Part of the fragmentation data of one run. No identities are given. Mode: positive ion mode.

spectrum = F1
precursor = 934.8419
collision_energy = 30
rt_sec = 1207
Peak m/z,INTENSITY
104.0598,945
163.0842,842
185.0020,918
196.0422,913
272.0394,982
337.6838,1000
//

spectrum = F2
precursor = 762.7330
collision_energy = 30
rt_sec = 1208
Peak m/z,INTENSITY
88.1120,53
102.1275,1000
//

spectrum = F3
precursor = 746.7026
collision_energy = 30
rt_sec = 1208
Peak m/z,INTENSITY
89.0596,1000
104.0907,273
133.0859,694
558.7835,265
626.7772,281
//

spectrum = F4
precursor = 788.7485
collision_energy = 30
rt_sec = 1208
Peak m/z,INTENSITY
88.1119,1000
135.2392,74
184.0737,242
295.6639,89
765.9839,77
//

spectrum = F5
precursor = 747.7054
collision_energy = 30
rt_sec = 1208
Peak m/z,INTENSITY
86.6021,25
88.1119,1000
89.8282,32
92.3536,32
133.0858,45
169.5412,31
448.9614,33
//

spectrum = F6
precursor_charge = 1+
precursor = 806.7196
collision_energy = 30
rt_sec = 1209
Peak m/z,INTENSITY
179.8342,592
184.0733,1000
221.9839,523
349.1257,502
500.4397,537
776.1832,540
//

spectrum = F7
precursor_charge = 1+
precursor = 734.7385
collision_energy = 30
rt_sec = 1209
Peak m/z,INTENSITY
88.1120,1000
102.2014,860
193.5901,855
505.9758,884
//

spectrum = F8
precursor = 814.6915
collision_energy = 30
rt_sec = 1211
Peak m/z,INTENSITY
107.0324,530
118.9638,570
156.8586,573
184.0737,1000
281.0900,608
429.9283,627
547.4702,935
557.4635,941
646.0354,579
//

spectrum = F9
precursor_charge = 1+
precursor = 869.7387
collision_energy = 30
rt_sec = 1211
Peak m/z,INTENSITY
107.0845,727
209.1672,741
224.1890,756
373.0250,766
573.4833,1000
742.8425,902
//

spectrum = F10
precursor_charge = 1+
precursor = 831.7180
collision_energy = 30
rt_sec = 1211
Peak m/z,INTENSITY
184.0737,1000
212.0659,804
296.7877,794
787.8769,892
806.5366,789
//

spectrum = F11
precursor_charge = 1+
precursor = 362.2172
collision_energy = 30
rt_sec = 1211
Peak m/z,INTENSITY
74.9009,306
88.1121,1000
103.8486,309
122.0573,301
//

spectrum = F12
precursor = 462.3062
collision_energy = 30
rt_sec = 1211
Peak m/z,INTENSITY
57.3178,130
88.1117,1000
102.1276,413
150.7664,121
186.9266,133
226.5526,142
255.4113,125
//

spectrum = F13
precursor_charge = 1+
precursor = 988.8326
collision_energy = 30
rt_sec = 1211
Peak m/z,INTENSITY
134.8481,1000
249.0295,969
447.6408,875
769.1286,845
//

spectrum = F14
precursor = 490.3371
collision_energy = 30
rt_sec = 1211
Peak m/z,INTENSITY
72.5036,104
88.1119,1000
102.1276,199
111.1639,107
125.0556,113
//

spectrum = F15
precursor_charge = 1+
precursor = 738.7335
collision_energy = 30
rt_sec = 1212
Peak m/z,INTENSITY
88.1121,675
90.9773,447
95.0859,724
102.1275,903
409.3322,1000
425.3615,828
437.3600,830
619.5649,923
//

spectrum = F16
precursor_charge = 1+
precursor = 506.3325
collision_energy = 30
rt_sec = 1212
Peak m/z,INTENSITY
88.1118,1000
102.1278,170
219.9223,93
391.2149,109
//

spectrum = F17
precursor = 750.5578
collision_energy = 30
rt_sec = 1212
Peak m/z,INTENSITY
88.1119,1000
//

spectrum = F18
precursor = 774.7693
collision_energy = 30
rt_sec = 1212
Peak m/z,INTENSITY
88.1119,1000
184.0741,34
//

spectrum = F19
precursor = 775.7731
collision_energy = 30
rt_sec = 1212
Peak m/z,INTENSITY
88.1120,1000
89.1155,107
180.1053,27
184.0735,62
333.8068,24
501.2099,26
519.4372,36
//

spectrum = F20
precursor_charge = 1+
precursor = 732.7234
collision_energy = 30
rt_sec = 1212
Peak m/z,INTENSITY
77.0505,317
84.9154,378
89.0596,1000
133.0860,813
428.8381,350
431.9440,388
//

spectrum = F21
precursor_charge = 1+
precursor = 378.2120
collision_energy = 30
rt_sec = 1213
Peak m/z,INTENSITY
58.8893,356
88.1120,1000
116.6597,398
177.0377,364
//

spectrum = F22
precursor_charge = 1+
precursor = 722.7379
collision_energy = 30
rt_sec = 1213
Peak m/z,INTENSITY
88.1122,1000
457.1593,310
486.9453,378
//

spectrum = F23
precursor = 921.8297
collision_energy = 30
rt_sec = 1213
Peak m/z,INTENSITY
105.0698,499
107.0859,406
109.1011,767
112.1203,497
121.1016,463
135.1164,548
201.9043,431
307.6896,445
339.2874,633
397.3872,439
404.9309,398
600.5077,620
601.5119,970
602.5162,1000
701.3700,441
//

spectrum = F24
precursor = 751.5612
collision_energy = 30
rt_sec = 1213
Peak m/z,INTENSITY
88.1119,1000
89.1154,85
95.0856,24
203.9858,21
258.1254,23
264.1932,23
467.4093,38
493.4272,42
549.4833,24
//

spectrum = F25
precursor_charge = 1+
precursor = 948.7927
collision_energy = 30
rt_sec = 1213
Peak m/z,INTENSITY
105.5266,806
255.5676,919
346.8489,883
528.5003,1000
//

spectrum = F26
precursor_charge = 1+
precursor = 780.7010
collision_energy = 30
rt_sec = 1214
Peak m/z,INTENSITY
83.0859,449
95.0855,1000
97.1006,352
109.1007,681
111.1168,301
118.1225,665
121.1014,662
135.1174,427
149.1331,285
345.7346,279
480.4146,441
481.4164,522
494.4314,407
508.4451,575
509.4500,544
520.4465,540
521.4488,566
522.4570,619
523.4664,588
534.4580,341
535.4669,758
536.4758,966
537.4792,933
548.4651,308
//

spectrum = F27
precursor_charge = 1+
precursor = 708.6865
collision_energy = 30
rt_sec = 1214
Peak m/z,INTENSITY
102.1280,996
495.2676,1000
551.3274,636
607.3901,651
644.5541,641
645.9085,637
663.4488,575
//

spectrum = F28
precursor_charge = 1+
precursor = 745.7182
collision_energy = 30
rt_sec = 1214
Peak m/z,INTENSITY
81.0707,752
83.0859,854
133.0859,1000
150.0337,739
184.0727,801
328.8474,844
//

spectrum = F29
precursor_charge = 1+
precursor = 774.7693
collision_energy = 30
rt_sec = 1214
Peak m/z,INTENSITY
88.1119,1000
93.9395,98
102.1281,156
109.1018,137
121.0676,103
133.0865,192
148.1362,110
519.4449,396
723.1841,124
//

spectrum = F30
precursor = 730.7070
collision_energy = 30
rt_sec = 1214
Peak m/z,INTENSITY
76.9442,614
329.1275,639
339.2915,1000
588.1846,687
//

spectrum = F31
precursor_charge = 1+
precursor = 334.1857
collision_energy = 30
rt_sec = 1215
Peak m/z,INTENSITY
56.3365,789
58.4145,791
88.1122,1000
122.2237,838
129.4192,780
222.9992,673
294.4204,718
//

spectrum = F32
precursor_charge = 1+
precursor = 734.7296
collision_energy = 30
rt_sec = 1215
Peak m/z,INTENSITY
318.9376,1000
449.3066,832
585.4493,851
640.1371,966
//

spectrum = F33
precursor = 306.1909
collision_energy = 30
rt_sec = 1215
Peak m/z,INTENSITY
59.7664,809
65.5674,1000
170.8779,860
//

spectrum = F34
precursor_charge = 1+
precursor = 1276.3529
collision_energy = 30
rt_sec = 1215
Peak m/z,INTENSITY
147.0662,99
149.0447,733
150.0465,62
167.0550,190
207.0329,112
221.0842,936
222.0849,221
225.0428,717
226.0432,140
239.0947,663
240.0967,132
266.9990,117
281.0511,605
282.0527,134
285.0092,309
286.0108,89
295.1033,98
299.0615,813
300.0619,231
301.0595,49
326.9683,68
341.0176,399
342.0178,124
344.9766,152
355.0695,1000
356.0708,315
359.0285,652
359.0818,54
360.0288,193
400.9861,116
401.9883,60
415.0373,262
416.0369,137
418.9970,60
429.0882,247
430.0866,151
//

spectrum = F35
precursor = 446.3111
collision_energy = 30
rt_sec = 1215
Peak m/z,INTENSITY
68.0253,83
88.1119,1000
93.0417,96
102.1273,458
//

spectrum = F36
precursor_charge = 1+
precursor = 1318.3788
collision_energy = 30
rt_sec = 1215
Peak m/z,INTENSITY
162.1432,1000
333.0759,896
//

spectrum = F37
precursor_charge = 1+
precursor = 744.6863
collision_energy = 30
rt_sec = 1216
Peak m/z,INTENSITY
81.0698,677
97.1012,611
121.1009,560
305.2476,1000
350.0827,494
//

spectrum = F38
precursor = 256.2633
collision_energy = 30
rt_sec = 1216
Peak m/z,INTENSITY
80.0750,110
194.0098,175
256.2634,1000
//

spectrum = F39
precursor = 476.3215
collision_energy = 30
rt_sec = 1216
Peak m/z,INTENSITY
74.0964,358
79.0279,222
88.1118,1000
102.1277,548
//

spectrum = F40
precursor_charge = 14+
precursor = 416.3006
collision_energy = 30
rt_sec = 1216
Peak m/z,INTENSITY
414.5547,759
466.8973,683
678.5268,635
697.5916,657
754.3032,639
794.1254,658
830.8351,637
841.4200,659
872.5377,746
875.9203,654
1056.3464,647
1089.8055,640
1168.7734,637
1365.6599,695
1439.6257,633
1443.5858,705
1473.0100,761
1616.2319,729
1680.8531,679
1816.0551,750
1845.6272,710
1857.0779,694
2583.0042,759
2652.8550,754
2694.3228,833
2888.1494,762
3232.4224,807
3346.5305,645
3712.0217,742
3734.8943,733
4196.5615,1000
4386.1206,820
4632.2837,812
5087.4199,736
5146.8120,707
5323.4697,881
//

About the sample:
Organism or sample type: Caenorhabditis elegans
Acquired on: Thermo Orbitrap ID-X Tribrid
Study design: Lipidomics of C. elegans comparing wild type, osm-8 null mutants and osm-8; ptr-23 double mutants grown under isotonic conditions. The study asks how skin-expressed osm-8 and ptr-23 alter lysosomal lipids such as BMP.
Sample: material: whole worms (day 1 adults); genotype: osm-8(dr170) ptr-23(dr180) double mutant; method: positive mode lipidomics, C18; time: day 1 adult; medium: NGM plates with OP50, 51 mM NaCl
Study: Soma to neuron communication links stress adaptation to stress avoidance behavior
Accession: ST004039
